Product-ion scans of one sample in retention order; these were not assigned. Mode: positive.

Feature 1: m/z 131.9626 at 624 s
dominant: 121.9675
intermediate: 131.9626
minor: 89.9397 107.9539 117.9357 118.9372 123.9539

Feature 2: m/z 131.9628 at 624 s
dominant: 121.9662
intermediate: 131.9636
minor: 107.9427 113.9641 117.0132 123.9640

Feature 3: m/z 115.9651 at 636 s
dominant: 92.0008
intermediate: 82.9938 88.9947 93.0018 104.0060 105.0089
minor: 92.9447

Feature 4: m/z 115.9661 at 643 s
dominant: 92.0015 115.9649
intermediate: 74.9377 92.9465 92.9957 101.0059 102.0054 110.9586

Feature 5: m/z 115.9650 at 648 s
dominant: 92.0014
intermediate: 83.9942 92.9996 101.0078 102.0007 104.0077 110.9593 115.9664

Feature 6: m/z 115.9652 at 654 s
dominant: 91.9987
intermediate: 82.9959 92.9988 93.9615 101.0033 111.9306 115.9663
minor: 92.9500 102.0010 102.9400

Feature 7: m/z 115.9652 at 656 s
dominant: 92.0024 115.9624
intermediate: 82.9976 83.9944 91.9905 102.0057 103.8847 104.0178

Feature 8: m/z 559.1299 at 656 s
dominant: 559.1330
intermediate: 207.0375 229.0671 259.8831 357.0676 373.1002 476.0945 517.8733
minor: 261.0700 366.9487

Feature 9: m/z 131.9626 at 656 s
dominant: 121.9663
intermediate: 131.9621
minor: 82.9244 103.9452 107.9458 122.9694 123.9620

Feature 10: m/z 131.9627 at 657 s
dominant: 121.9667
intermediate: 123.9617 131.9620
minor: 103.9563 122.9691

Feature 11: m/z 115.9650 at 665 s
dominant: 92.0000 115.9637
intermediate: 83.0012 88.9920 92.9947 101.0074 102.0016 102.9451 104.0063 111.9356

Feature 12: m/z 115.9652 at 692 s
dominant: 92.0014
intermediate: 82.9953 93.0004 101.0040 105.0093
minor: 83.0542 88.9908 95.0045 95.9987 102.0093

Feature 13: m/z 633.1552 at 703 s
dominant: 633.1536
intermediate: 373.1042
minor: 79.0512 150.0435 191.0096 212.9810 225.0318 226.0498 267.0059 489.0173

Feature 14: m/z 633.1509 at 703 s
dominant: 633.1507
minor: 140.0668 224.0654 225.0560 355.0596 371.1066 372.1069 373.0951 375.0931 431.0940

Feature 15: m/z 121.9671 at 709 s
dominant: 121.9672
minor: 94.8993 103.9556 111.9387

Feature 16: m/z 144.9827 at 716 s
dominant: 121.9666 144.9828
intermediate: 131.9620
minor: 123.9642 133.9611

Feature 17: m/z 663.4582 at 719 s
dominant: 495.2695 551.3348 607.3996 663.4670
intermediate: 327.0767 383.1506 439.2022 440.2083 552.3378 608.3912

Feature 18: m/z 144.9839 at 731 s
dominant: 121.9675
intermediate: 123.9658 131.9633 144.9841
minor: 133.9612

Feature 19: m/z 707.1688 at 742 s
dominant: 707.1620
minor: 149.0656 208.0321 212.9693 237.9883 338.9960 360.0116 371.0806 446.0961 447.1032

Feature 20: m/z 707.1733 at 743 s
dominant: 707.1674
minor: 149.0442 267.0065 297.0909 371.1064 373.1003 374.1084 431.0859 446.1275 447.1110

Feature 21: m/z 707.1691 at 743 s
dominant: 707.1689
minor: 193.9937 209.0367 223.0682 225.0549 293.0980 309.2194 357.0632 360.0408 371.1021

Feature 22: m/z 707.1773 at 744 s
dominant: 707.1725
minor: 285.0115 299.0939 348.2672 430.0988 449.1128 530.0575 663.0045 669.4882 697.9581

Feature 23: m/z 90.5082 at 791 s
dominant: 88.0061
intermediate: 78.9997
minor: 78.7127 87.0049 90.5067

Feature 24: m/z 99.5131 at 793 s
dominant: 88.0058 97.0103 98.0076
intermediate: 79.0009 79.9973 89.0041

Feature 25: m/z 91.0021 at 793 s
dominant: 88.0051
intermediate: 89.0019
minor: 79.0009 79.9975 83.9987 88.9337

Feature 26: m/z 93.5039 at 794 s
dominant: 91.0017
intermediate: 81.9967 92.0001
minor: 82.9963 90.0004

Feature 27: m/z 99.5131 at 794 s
dominant: 97.0107
intermediate: 79.0010 88.0043 98.0079
minor: 74.9409 78.0046 83.9962 91.0061 91.9892 93.9607

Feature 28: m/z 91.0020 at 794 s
dominant: 88.0047 89.0029
intermediate: 78.9995 79.9981 83.9975 91.0018

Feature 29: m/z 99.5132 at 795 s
dominant: 88.0042 97.0096
intermediate: 79.0037 89.0034 98.0077
minor: 74.9352 87.0033

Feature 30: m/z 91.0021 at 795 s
dominant: 88.0053
intermediate: 78.9995 89.0030
minor: 79.9969 84.9946 88.0330 88.1142 89.0442

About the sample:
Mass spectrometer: maXis 4G
Study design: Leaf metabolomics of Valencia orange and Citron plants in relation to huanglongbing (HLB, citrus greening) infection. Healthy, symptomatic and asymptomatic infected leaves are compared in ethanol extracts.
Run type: pooled QC
Dataset: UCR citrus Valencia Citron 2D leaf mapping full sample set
